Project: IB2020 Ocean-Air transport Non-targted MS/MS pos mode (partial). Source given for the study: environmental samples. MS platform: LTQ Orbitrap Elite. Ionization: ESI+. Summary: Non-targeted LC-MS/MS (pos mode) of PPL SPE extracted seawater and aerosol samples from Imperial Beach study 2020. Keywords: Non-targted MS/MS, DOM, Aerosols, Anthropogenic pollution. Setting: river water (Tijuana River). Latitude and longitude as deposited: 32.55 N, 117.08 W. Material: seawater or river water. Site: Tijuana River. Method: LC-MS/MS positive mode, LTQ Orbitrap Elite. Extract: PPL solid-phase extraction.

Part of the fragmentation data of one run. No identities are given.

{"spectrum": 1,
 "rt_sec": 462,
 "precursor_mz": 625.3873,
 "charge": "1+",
 "mzs": [373.2112, 374.2144, 375.2172, 498.2937, 499.2979, 500.3009, 625.3862],
 "intensities": [82, 198, 168, 82, 434, 999, 281]}

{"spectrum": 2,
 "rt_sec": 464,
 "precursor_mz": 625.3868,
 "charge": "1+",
 "mzs": [373.2104, 374.2142, 375.2167, 498.2942, 499.2976, 500.3004, 625.3858],
 "intensities": [81, 181, 175, 82, 427, 999, 281]}

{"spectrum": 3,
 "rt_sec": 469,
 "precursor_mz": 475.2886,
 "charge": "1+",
 "mzs": [475.2444, 475.2953],
 "intensities": [269, 999]}

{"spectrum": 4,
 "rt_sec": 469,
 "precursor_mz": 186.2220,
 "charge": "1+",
 "mzs": [186.0426, 186.2215],
 "intensities": [21, 999]}

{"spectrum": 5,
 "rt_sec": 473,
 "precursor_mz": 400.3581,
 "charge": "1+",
 "mzs": [400.3565],
 "intensities": [999]}

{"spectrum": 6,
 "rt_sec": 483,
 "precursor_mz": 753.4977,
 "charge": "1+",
 "mzs": [753.4948],
 "intensities": [999]}

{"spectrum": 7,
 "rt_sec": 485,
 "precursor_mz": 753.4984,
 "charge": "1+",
 "mzs": [753.4951, 753.6633],
 "intensities": [999, 34]}

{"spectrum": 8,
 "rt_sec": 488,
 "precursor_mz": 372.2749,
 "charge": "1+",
 "mzs": [81.0694, 95.0849, 99.0434, 125.0786, 137.1320, 154.9494, 155.1423, 158.1165, 159.0644, 199.9847, 210.8818, 212.1948, 281.9423, 299.1739, 313.2000, 326.2694, 335.1125, 354.2453],
 "intensities": [445, 470, 847, 81, 999, 56, 824, 84, 86, 55, 50, 123, 51, 53, 337, 56, 50, 50]}

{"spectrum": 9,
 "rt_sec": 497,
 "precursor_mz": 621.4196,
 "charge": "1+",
 "mzs": [621.4167],
 "intensities": [999]}

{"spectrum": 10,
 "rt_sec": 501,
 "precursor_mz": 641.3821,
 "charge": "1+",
 "mzs": [166.0855, 167.0891, 182.1167, 208.0961, 209.0997, 210.1014, 291.1695, 292.1727, 293.1752, 301.1525, 302.1567, 303.1586, 306.1893, 333.1796, 334.1831, 335.1853, 352.1959, 484.2519],
 "intensities": [141, 73, 43, 317, 234, 93, 804, 999, 564, 56, 95, 53, 45, 124, 210, 169, 44, 51]}

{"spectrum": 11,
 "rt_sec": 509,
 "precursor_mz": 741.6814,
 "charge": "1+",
 "mzs": [214.2524, 215.2558, 216.2591, 373.1748, 428.3103, 429.3154],
 "intensities": [999, 512, 87, 205, 95, 144]}

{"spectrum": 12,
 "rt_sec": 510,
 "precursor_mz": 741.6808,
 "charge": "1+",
 "mzs": [214.2524, 215.2558, 216.2592, 373.1750, 429.3163],
 "intensities": [999, 477, 101, 129, 32]}

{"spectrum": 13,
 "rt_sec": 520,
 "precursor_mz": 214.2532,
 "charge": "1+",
 "mzs": [214.0677, 214.1811, 214.2525],
 "intensities": [17, 30, 999]}

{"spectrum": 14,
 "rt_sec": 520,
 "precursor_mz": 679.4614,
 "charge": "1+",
 "mzs": [679.4598, 679.5585, 679.6043],
 "intensities": [999, 36, 32]}

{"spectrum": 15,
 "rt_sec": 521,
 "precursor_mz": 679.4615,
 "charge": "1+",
 "mzs": [679.4584],
 "intensities": [999]}

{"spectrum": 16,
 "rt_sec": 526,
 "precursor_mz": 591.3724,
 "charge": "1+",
 "mzs": [591.3710],
 "intensities": [999]}

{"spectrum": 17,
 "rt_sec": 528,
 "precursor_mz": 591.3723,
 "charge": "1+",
 "mzs": [591.3717],
 "intensities": [999]}

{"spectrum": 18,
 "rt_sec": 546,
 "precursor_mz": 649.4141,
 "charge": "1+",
 "mzs": [649.4114],
 "intensities": [999]}

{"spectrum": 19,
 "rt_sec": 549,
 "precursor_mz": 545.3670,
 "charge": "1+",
 "mzs": [503.3166, 545.3641],
 "intensities": [7, 999]}

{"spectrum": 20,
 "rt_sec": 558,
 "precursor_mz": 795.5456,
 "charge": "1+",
 "mzs": [795.5421],
 "intensities": [999]}

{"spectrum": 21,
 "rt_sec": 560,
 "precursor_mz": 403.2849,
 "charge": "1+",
 "mzs": [97.0642, 109.0644, 123.0797, 159.1154, 177.1278, 199.1469, 225.1618, 229.1577, 239.1784, 289.2152, 295.2027, 317.2229, 325.2509, 335.2365, 353.2471, 367.2624, 385.2729, 403.2883],
 "intensities": [344, 331, 70, 72, 147, 59, 74, 93, 67, 79, 77, 68, 195, 543, 695, 158, 999, 709]}

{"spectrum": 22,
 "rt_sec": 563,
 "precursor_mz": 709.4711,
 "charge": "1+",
 "mzs": [707.4529, 709.4677],
 "intensities": [30, 999]}

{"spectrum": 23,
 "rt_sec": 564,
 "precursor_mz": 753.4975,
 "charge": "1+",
 "mzs": [751.4771, 753.4938],
 "intensities": [16, 999]}

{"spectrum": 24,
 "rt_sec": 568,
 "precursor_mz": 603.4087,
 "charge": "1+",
 "mzs": [561.3599, 603.4062],
 "intensities": [6, 999]}

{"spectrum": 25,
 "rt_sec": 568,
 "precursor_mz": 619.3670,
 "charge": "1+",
 "mzs": [619.3636],
 "intensities": [999]}

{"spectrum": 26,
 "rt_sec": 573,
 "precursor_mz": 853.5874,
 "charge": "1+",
 "mzs": [853.5831, 853.7209, 853.7874],
 "intensities": [999, 37, 39]}

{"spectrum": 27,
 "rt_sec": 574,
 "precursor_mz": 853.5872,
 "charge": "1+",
 "mzs": [853.5822, 853.7211, 853.7863],
 "intensities": [999, 33, 36]}

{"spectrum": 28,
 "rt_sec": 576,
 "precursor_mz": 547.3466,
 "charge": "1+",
 "mzs": [546.3707, 547.3517, 547.4860],
 "intensities": [102, 999, 29]}

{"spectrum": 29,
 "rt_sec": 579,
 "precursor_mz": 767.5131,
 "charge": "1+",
 "mzs": [765.4948, 767.5066],
 "intensities": [26, 999]}

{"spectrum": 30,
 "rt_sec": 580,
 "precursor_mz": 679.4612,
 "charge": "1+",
 "mzs": [677.4053],
 "intensities": [999]}

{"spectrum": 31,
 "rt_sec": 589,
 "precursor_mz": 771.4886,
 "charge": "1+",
 "mzs": [771.4847, 771.6051, 771.6589],
 "intensities": [999, 38, 31]}

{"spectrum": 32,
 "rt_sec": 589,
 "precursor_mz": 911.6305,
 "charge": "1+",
 "mzs": [911.6252],
 "intensities": [999]}

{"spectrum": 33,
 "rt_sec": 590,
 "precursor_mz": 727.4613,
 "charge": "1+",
 "mzs": [727.4580, 727.5699, 727.6189],
 "intensities": [999, 30, 30]}

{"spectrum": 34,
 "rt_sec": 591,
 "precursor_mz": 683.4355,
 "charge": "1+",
 "mzs": [683.4318],
 "intensities": [999]}

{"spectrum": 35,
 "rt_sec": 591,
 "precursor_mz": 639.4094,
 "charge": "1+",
 "mzs": [639.4058],
 "intensities": [999]}

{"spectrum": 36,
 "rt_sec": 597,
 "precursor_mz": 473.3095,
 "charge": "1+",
 "mzs": [52.5935],
 "intensities": [999]}

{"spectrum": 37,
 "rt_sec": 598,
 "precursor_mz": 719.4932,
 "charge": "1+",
 "mzs": [719.4898],
 "intensities": [999]}

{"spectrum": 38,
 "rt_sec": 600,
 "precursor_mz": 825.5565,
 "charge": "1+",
 "mzs": [825.5520],
 "intensities": [999]}

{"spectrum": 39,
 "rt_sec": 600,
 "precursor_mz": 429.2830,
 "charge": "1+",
 "mzs": [120.0554, 311.2927, 340.3294],
 "intensities": [726, 850, 999]}

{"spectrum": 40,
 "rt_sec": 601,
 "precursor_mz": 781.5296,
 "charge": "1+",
 "mzs": [781.5258, 781.6505, 781.7046],
 "intensities": [999, 30, 33]}

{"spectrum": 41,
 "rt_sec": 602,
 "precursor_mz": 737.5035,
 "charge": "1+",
 "mzs": [737.4999],
 "intensities": [999]}

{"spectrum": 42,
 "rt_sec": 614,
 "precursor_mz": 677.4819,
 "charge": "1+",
 "mzs": [677.4794],
 "intensities": [999]}

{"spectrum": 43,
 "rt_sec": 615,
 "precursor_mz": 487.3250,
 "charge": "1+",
 "mzs": [54.1509],
 "intensities": [999]}

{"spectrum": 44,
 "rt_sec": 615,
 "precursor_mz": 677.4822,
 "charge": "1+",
 "mzs": [677.4792],
 "intensities": [999]}

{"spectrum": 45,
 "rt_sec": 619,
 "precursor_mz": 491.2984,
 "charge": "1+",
 "mzs": [490.3683, 491.2966, 491.3599],
 "intensities": [183, 999, 46]}

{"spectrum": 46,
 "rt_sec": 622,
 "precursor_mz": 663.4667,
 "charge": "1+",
 "mzs": [311.2935, 663.4628],
 "intensities": [8, 999]}

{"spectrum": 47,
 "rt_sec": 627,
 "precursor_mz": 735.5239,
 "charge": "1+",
 "mzs": [735.5211, 735.6325, 735.6840],
 "intensities": [999, 40, 33]}

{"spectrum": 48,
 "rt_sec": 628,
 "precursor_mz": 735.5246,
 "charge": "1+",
 "mzs": [735.5209, 735.6324, 735.6837],
 "intensities": [999, 35, 30]}

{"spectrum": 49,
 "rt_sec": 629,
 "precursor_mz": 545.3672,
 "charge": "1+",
 "mzs": [545.3618],
 "intensities": [999]}

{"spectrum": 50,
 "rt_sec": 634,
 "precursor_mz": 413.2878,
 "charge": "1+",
 "mzs": [413.2837, 413.3228],
 "intensities": [999, 136]}

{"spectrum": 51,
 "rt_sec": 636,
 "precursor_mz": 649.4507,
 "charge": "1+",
 "mzs": [649.4474],
 "intensities": [999]}

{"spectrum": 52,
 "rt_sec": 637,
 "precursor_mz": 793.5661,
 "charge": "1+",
 "mzs": [793.5625, 793.6886, 793.7458],
 "intensities": [999, 31, 34]}

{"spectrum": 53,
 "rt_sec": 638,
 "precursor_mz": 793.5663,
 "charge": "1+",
 "mzs": [793.5628],
 "intensities": [999]}

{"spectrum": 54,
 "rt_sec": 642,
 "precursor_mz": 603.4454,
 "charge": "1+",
 "mzs": [603.4427],
 "intensities": [999]}

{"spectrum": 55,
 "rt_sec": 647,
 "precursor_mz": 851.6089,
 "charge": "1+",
 "mzs": [851.6050, 851.7443, 851.8090],
 "intensities": [999, 34, 35]}

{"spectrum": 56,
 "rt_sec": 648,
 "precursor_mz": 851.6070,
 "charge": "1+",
 "mzs": [851.6028, 851.7402, 851.8066],
 "intensities": [999, 45, 40]}

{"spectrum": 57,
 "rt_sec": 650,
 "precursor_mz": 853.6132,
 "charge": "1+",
 "mzs": [851.6027, 853.6086],
 "intensities": [999, 676]}

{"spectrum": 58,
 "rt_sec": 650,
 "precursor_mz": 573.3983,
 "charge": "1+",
 "mzs": [573.3953],
 "intensities": [999]}

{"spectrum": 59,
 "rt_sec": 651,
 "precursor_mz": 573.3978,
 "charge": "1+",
 "mzs": [573.3945],
 "intensities": [999]}

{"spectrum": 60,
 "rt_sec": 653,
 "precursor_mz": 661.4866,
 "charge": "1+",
 "mzs": [661.4839],
 "intensities": [999]}

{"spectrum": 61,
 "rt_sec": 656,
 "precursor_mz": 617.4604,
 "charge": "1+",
 "mzs": [617.4575, 617.5830],
 "intensities": [999, 32]}

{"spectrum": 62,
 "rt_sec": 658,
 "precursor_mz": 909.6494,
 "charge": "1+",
 "mzs": [909.6451, 909.7964, 909.8696],
 "intensities": [999, 44, 42]}

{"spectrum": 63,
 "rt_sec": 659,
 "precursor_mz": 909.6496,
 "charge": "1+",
 "mzs": [909.6460, 909.7978, 909.8710],
 "intensities": [999, 44, 38]}

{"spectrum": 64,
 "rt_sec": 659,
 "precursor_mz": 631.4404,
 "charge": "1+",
 "mzs": [631.4365],
 "intensities": [999]}

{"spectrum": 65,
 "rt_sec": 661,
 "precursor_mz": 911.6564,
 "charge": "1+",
 "mzs": [909.6439, 911.6513],
 "intensities": [213, 999]}

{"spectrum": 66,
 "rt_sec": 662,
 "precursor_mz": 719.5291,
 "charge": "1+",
 "mzs": [719.5258],
 "intensities": [999]}

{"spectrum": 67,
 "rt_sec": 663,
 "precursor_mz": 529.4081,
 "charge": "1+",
 "mzs": [529.4064],
 "intensities": [999]}

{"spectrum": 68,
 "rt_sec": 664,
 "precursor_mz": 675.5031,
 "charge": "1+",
 "mzs": [675.4995, 675.6431],
 "intensities": [999, 27]}

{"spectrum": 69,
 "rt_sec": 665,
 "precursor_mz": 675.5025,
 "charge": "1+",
 "mzs": [675.5004],
 "intensities": [999]}

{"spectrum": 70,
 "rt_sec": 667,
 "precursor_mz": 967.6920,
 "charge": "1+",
 "mzs": [967.6868, 967.8582, 967.9329],
 "intensities": [999, 37, 35]}

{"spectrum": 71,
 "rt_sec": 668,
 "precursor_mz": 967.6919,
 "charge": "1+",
 "mzs": [967.6871, 967.8627, 967.9328],
 "intensities": [999, 29, 31]}

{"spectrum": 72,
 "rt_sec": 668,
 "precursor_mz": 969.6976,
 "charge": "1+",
 "mzs": [967.6882, 967.8632, 969.6940],
 "intensities": [999, 31, 580]}

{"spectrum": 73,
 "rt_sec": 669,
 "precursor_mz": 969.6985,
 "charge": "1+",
 "mzs": [967.6874, 969.6931],
 "intensities": [999, 548]}

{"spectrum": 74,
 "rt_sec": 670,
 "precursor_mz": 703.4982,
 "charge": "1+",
 "mzs": [703.4949, 703.5997],
 "intensities": [999, 28]}
